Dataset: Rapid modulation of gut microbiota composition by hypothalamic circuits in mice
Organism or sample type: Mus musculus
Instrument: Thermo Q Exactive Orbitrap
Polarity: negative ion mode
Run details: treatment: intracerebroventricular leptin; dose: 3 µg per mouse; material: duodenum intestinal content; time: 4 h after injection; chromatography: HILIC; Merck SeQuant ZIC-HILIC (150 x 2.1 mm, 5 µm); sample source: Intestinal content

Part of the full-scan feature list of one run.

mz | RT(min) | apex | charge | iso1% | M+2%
275.0884 | 12.11 | 1.5e5 | - | - | -
154.9998 | 12.11 | 1.4e5 | - | - | -
297.2442 | 12.11 | 2.7e4 | - | - | -
207.0452 | 12.16 | 3.3e5 | - | - | -
222.0000 | 12.16 | 2.2e5 | - | - | -
347.1574 | 12.16 | 1.5e5 | - | - | -
182.9809 | 12.16 | 1.0e5 | - | - | -
361.1733 | 12.16 | 8.2e4 | - | - | -
90.9808 | 12.22 | 3.6e5 | - | - | -
172.9588 | 12.22 | 1.7e5 | - | - | -
174.0029 | 12.22 | 9.9e4 | - | - | -
306.9814 | 12.22 | 9.7e4 | - | - | -
289.9869 | 12.22 | 9.1e4 | - | - | -
229.0045 | 12.22 | 8.5e4 | - | - | -
308.0989 | 12.22 | 4.8e4 | - | - | -
333.0597 | 12.22 | 4.6e4 | - | - | -
148.9713 | 12.22 | 3.2e4 | - | - | -
164.0477 | 12.22 | 3.0e4 | - | - | -
86.0001 | 12.27 | 3.8e5 | - | - | -
68.9958 | 12.27 | 3.7e5 | - | - | -
218.9640 | 12.27 | 2.5e5 | - | - | -
248.9605 | 12.27 | 2.4e5 | - | - | -
229.0122 | 12.27 | 1.7e5 | - | - | -
142.9829 | 12.27 | 1.2e5 | - | - | -
159.0674 | 12.27 | 4.9e4 | - | - | -
84.9518 | 12.27 | 3.6e4 | - | - | -
143.0362 | 12.27 | 3.4e4 | - | - | -
121.0055 | 12.27 | 3.3e4 | - | - | -
165.0316 | 12.27 | 3.0e4 | - | - | -
125.0258 | 12.32 | 6.5e4 | - | - | -
120.0138 | 12.32 | 6.1e4 | - | - | -
384.9361 | 12.32 | 5.9e4 | - | - | -
229.1559 | 12.32 | 5.4e4 | - | - | -
227.1407 | 12.32 | 5.3e4 | - | - | -
215.1402 | 12.32 | 5.2e4 | - | - | -
192.0676 | 12.32 | 4.2e4 | - | - | -
173.0829 | 12.32 | 3.2e4 | - | - | -
190.0553 | 12.32 | 2.6e4 | - | - | -
187.0090 | 12.32 | 2.4e4 | - | - | -
435.1192 | 12.38 | 4.9e5 | 1 | 18 | -
202.0840 | 12.38 | 4.3e5 | - | - | -
317.1469 | 12.38 | 3.4e5 | - | - | -
247.0935 | 12.38 | 3.1e5 | - | - | -
347.0400 | 12.38 | 1.3e5 | - | - | -
380.1427 | 12.38 | 9.9e4 | - | - | -
126.9063 | 12.38 | 4.9e4 | - | - | -
258.9154 | 12.38 | 4.5e4 | - | - | -
69.0095 | 12.38 | 4.3e4 | - | - | -
153.0317 | 12.38 | 3.7e4 | - | - | -
281.2483 | 12.38 | 3.5e4 | - | - | -
230.0342 | 12.43 | 4.4e5 | - | - | -
91.0275 | 12.43 | 3.4e5 | - | - | -
235.9539 | 12.43 | 2.9e5 | - | - | -
188.9825 | 12.43 | 2.4e5 | - | - | -
275.0883 | 12.43 | 1.7e5 | - | - | -
246.1097 | 12.43 | 1.3e5 | - | - | -
208.9352 | 12.43 | 1.1e5 | - | - | -
82.9546 | 12.43 | 8.1e4 | - | - | -
197.9638 | 12.43 | 6.8e4 | - | - | -
453.3049 | 12.43 | 6.0e4 | - | - | -
144.9930 | 12.43 | 5.7e4 | - | - | -
236.0052 | 12.43 | 4.4e4 | - | - | -
160.0626 | 12.43 | 3.5e4 | - | - | -
310.9319 | 12.43 | 3.1e4 | - | - | -
222.9842 | 12.43 | 2.9e4 | - | - | -
140.9873 | 12.48 | 4.3e5 | - | - | -
300.0491 | 12.48 | 3.7e5 | - | - | -
238.0685 | 12.48 | 2.5e5 | - | - | -
152.0034 | 12.48 | 1.4e5 | - | - | -
254.0154 | 12.48 | 1.2e5 | - | - | -
157.0129 | 12.48 | 1.2e5 | - | - | -
217.9923 | 12.48 | 1.0e5 | - | - | -
226.9969 | 12.48 | 9.4e4 | - | - | -
90.9928 | 12.48 | 9.4e4 | - | - | -
243.0601 | 12.48 | 8.4e4 | - | - | -
134.8661 | 12.48 | 8.4e4 | - | - | -
157.9773 | 12.48 | 7.7e4 | - | - | -
119.9483 | 12.48 | 6.9e4 | - | - | -
159.9731 | 12.48 | 6.7e4 | - | - | -
400.2789 | 12.48 | 6.7e4 | - | - | -
210.9323 | 12.48 | 6.6e4 | - | - | -
228.0994 | 12.48 | 6.1e4 | - | - | -
63.9926 | 12.48 | 4.9e4 | - | - | -
82.9467 | 12.48 | 4.4e4 | - | - | -
125.0006 | 12.48 | 4.2e4 | - | - | -
91.0975 | 12.48 | 3.5e4 | - | - | -
331.1261 | 12.54 | 1.8e5 | - | - | -
386.1684 | 12.54 | 1.8e5 | - | - | -
304.1150 | 12.54 | 1.2e5 | - | - | -
423.2753 | 12.54 | 6.2e4 | - | - | -
96.0099 | 12.54 | 6.2e4 | - | - | -
144.9246 | 12.54 | 5.1e4 | - | - | -
514.2835 | 12.54 | 3.8e4 | - | - | -
183.0560 | 12.54 | 2.2e4 | - | - | -
233.0782 | 12.59 | 2.7e5 | - | - | -
109.0420 | 12.59 | 5.7e4 | - | - | -
84.0097 | 12.59 | 5.5e4 | - | - | -
162.9835 | 12.59 | 4.7e4 | - | - | -
399.2753 | 12.65 | 2.5e5 | - | - | -
182.9979 | 12.65 | 1.2e5 | - | - | -
124.0086 | 12.65 | 5.8e4 | - | - | -
308.0919 | 12.65 | 4.8e4 | - | - | -
73.0296 | 12.65 | 4.3e4 | - | - | -
138.0321 | 12.65 | 3.4e4 | - | - | -
118.9053 | 12.65 | 3.2e4 | - | - | -
168.9822 | 12.65 | 3.1e4 | - | - | -
143.0725 | 12.65 | 2.6e4 | - | - | -
282.0360 | 12.70 | 8.0e5 | - | - | -
203.0681 | 12.70 | 3.1e5 | - | - | -
303.1309 | 12.70 | 1.3e5 | - | - | -
91.0178 | 12.70 | 9.0e4 | - | - | -
229.0055 | 12.70 | 8.9e4 | - | - | -
172.0990 | 12.70 | 5.9e4 | - | - | -
325.2388 | 12.70 | 5.2e4 | - | - | -
246.1097 | 12.75 | 4.0e5 | - | - | -
301.0171 | 12.75 | 3.6e5 | - | - | -
451.2676 | 12.75 | 1.3e5 | - | - | -
78.9582 | 12.75 | 1.2e5 | - | - | -
140.0128 | 12.75 | 9.7e4 | - | - | -
119.0362 | 12.75 | 7.0e4 | - | - | -
232.0942 | 12.81 | 5.1e5 | - | - | -
274.1042 | 12.81 | 4.8e5 | - | - | -
135.0197 | 12.81 | 2.0e5 | - | - | -
133.0103 | 12.81 | 1.7e5 | - | - | -
276.1200 | 12.81 | 1.4e5 | - | - | -
66.0098 | 12.81 | 1.3e5 | - | - | -
196.0552 | 12.81 | 1.1e5 | - | - | -
124.9563 | 12.81 | 3.8e4 | - | - | -
390.8703 | 12.81 | 3.8e4 | - | - | -
171.0423 | 12.81 | 3.7e4 | - | - | -
207.0154 | 12.86 | 9.7e4 | - | - | -
96.9611 | 12.86 | 9.1e4 | - | - | -
268.9830 | 12.86 | 8.3e4 | - | - | -
238.9787 | 12.86 | 3.6e4 | - | - | -
281.2485 | 12.86 | 3.3e4 | - | - | -
194.9251 | 12.86 | 2.9e4 | - | - | -
308.0990 | 12.86 | 2.6e4 | - | - | -
220.9627 | 12.86 | 2.3e4 | - | - | -
216.9289 | 12.92 | 4.9e5 | - | - | -
176.9370 | 12.92 | 3.2e5 | - | - | -
175.0734 | 12.92 | 3.1e5 | - | - | -
314.9054 | 12.92 | 2.8e5 | - | - | -
174.9479 | 12.92 | 2.7e5 | - | - | -
187.9426 | 12.92 | 2.2e5 | - | - | -
232.9315 | 12.92 | 2.0e5 | - | - | -
230.9915 | 12.92 | 1.9e5 | - | - | -
284.9158 | 12.92 | 1.4e5 | - | - | -
412.8823 | 12.92 | 1.4e5 | - | - | -
336.8876 | 12.92 | 1.2e5 | - | - | -
254.9133 | 12.92 | 1.2e5 | - | - | -
88.9886 | 12.92 | 7.5e4 | - | - | -
191.0207 | 12.92 | 7.2e4 | - | - | -
132.9476 | 12.92 | 7.0e4 | - | - | -
252.9243 | 12.92 | 5.4e4 | - | - | -
198.9187 | 12.92 | 4.8e4 | - | - | -
227.1405 | 12.92 | 4.1e4 | - | - | -
186.9347 | 12.92 | 3.4e4 | - | - | -
132.9747 | 12.92 | 3.1e4 | - | - | -
180.0166 | 12.92 | 2.6e4 | - | - | -
182.9233 | 12.92 | 2.6e4 | - | - | -
205.0835 | 12.97 | 8.0e5 | - | - | -
216.0995 | 12.97 | 3.9e5 | - | - | -
90.9822 | 12.97 | 2.7e5 | - | - | -
134.8664 | 12.97 | 2.5e5 | - | - | -
301.1308 | 12.97 | 1.7e5 | - | - | -
83.0256 | 12.97 | 1.3e5 | - | - | -
303.0600 | 12.97 | 1.1e5 | - | - | -
103.0048 | 12.97 | 5.7e4 | - | - | -
267.9526 | 12.97 | 5.1e4 | - | - | -
196.8952 | 12.97 | 5.0e4 | - | - | -
444.0322 | 12.97 | 3.7e4 | - | - | -
279.9243 | 12.97 | 3.4e4 | - | - | -
133.0567 | 12.97 | 2.9e4 | - | - | -
189.0525 | 13.03 | 1.9e5 | - | - | -
362.8759 | 13.03 | 4.4e4 | - | - | -
153.0317 | 13.03 | 3.3e4 | - | - | -
197.0564 | 13.03 | 3.0e4 | - | - | -
131.0474 | 13.08 | 7.3e5 | - | - | -
233.0782 | 13.08 | 6.6e5 | 1 | 6 | -
115.0050 | 13.08 | 4.7e5 | - | - | -
276.1199 | 13.08 | 2.3e5 | - | - | -
232.9446 | 13.08 | 1.6e5 | - | - | -
259.0222 | 13.08 | 1.4e5 | - | - | -
182.9823 | 13.08 | 1.2e5 | - | - | -
90.9943 | 13.08 | 1.2e5 | - | - | -
135.9722 | 13.08 | 8.6e4 | - | - | -
321.0879 | 13.08 | 8.4e4 | - | - | -
327.2333 | 13.08 | 8.1e4 | - | - | -
116.9299 | 13.08 | 7.7e4 | - | - | -
233.9304 | 13.08 | 7.3e4 | - | - | -
401.2915 | 13.08 | 7.0e4 | - | - | -
333.1419 | 13.08 | 6.7e4 | - | - | -
437.2516 | 13.08 | 6.7e4 | - | - | -
180.9319 | 13.08 | 6.0e4 | - | - | -
246.9879 | 13.08 | 5.3e4 | - | - | -
190.0190 | 13.08 | 5.1e4 | - | - | -
91.0194 | 13.08 | 5.1e4 | - | - | -
226.9968 | 13.08 | 4.5e4 | - | - | -
217.1198 | 13.08 | 4.4e4 | - | - | -
304.2364 | 13.08 | 3.6e4 | - | - | -
